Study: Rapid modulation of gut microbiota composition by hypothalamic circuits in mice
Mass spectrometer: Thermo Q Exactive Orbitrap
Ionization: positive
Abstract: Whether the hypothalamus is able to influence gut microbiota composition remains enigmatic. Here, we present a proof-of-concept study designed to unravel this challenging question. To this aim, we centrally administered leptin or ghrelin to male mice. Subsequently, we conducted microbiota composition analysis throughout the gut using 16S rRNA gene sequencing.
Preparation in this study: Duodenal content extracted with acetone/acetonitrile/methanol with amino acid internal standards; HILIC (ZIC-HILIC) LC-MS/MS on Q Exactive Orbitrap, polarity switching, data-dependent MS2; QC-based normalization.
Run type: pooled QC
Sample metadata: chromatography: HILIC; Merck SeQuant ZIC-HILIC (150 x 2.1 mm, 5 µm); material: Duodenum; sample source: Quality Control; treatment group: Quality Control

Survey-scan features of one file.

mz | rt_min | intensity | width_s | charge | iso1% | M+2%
257.9338 | 25.95 | 5.2e4 | 51 | - | - | -
156.1132 | 25.95 | 2.7e4 | 77 | - | - | -
84.0808 | 26.06 | 3.8e5 | 55 | - | - | -
83.0809 | 26.06 | 1.5e5 | 16 | - | - | -
81.0640 | 26.06 | 5.4e4 | 67 | - | - | -
129.1047 | 26.06 | 2.5e4 | 22 | - | - | -
66.0340 | 26.22 | 2.1e5 | 16 | - | - | -
114.0715 | 26.22 | 8.6e4 | 26 | - | - | -
127.0325 | 26.22 | 3.6e4 | 296 | - | - | -
348.0701 | 26.22 | 3.2e4 | 154 | - | - | -
150.0914 | 26.22 | 3.0e4 | 74 | - | - | -
137.1074 | 26.22 | 2.4e4 | 19 | - | - | -
438.3208 | 26.22 | 2.3e4 | 51 | - | - | -
123.0553 | 26.27 | 5.9e5 | 26 | - | - | -
83.0579 | 26.27 | 3.9e5 | 32 | - | - | -
83.0400 | 26.27 | 1.6e5 | 29 | - | - | -
199.9172 | 26.27 | 4.1e4 | 96 | - | - | -
115.0696 | 26.33 | 6.4e5 | 26 | - | - | -
62.0603 | 26.33 | 4.1e5 | 58 | - | - | -
175.1076 | 26.33 | 1.1e5 | 13 | - | - | -
277.9218 | 26.33 | 1.0e5 | 196 | - | - | -
110.0599 | 26.33 | 8.3e4 | 19 | - | - | -
240.9436 | 26.33 | 6.2e4 | 96 | - | - | -
167.9225 | 26.33 | 5.9e4 | 99 | - | - | -
183.9889 | 26.33 | 5.9e4 | 189 | - | - | -
213.1233 | 26.33 | 4.4e4 | 260 | - | - | -
172.1332 | 26.33 | 3.6e4 | 93 | - | - | -
191.9622 | 26.33 | 3.5e4 | 244 | - | - | -
142.0612 | 26.33 | 3.1e4 | 80 | - | - | -
158.0812 | 26.33 | 2.9e4 | 129 | - | - | -
292.2268 | 26.33 | 2.7e4 | 48 | - | - | -
73.0285 | 26.33 | 2.6e4 | 42 | - | - | -
132.0968 | 26.33 | 2.3e4 | 22 | - | - | -
84.0574 | 26.38 | 5.0e5 | 746 | - | - | -
67.0418 | 26.38 | 3.9e5 | 32 | - | - | -
241.0017 | 26.38 | 1.3e5 | 228 | - | - | -
215.9794 | 26.38 | 7.6e4 | 218 | - | - | -
266.8768 | 26.38 | 5.1e4 | 135 | - | - | -
218.9811 | 26.38 | 4.4e4 | 157 | - | - | -
158.0925 | 26.38 | 3.1e4 | 128 | - | - | -
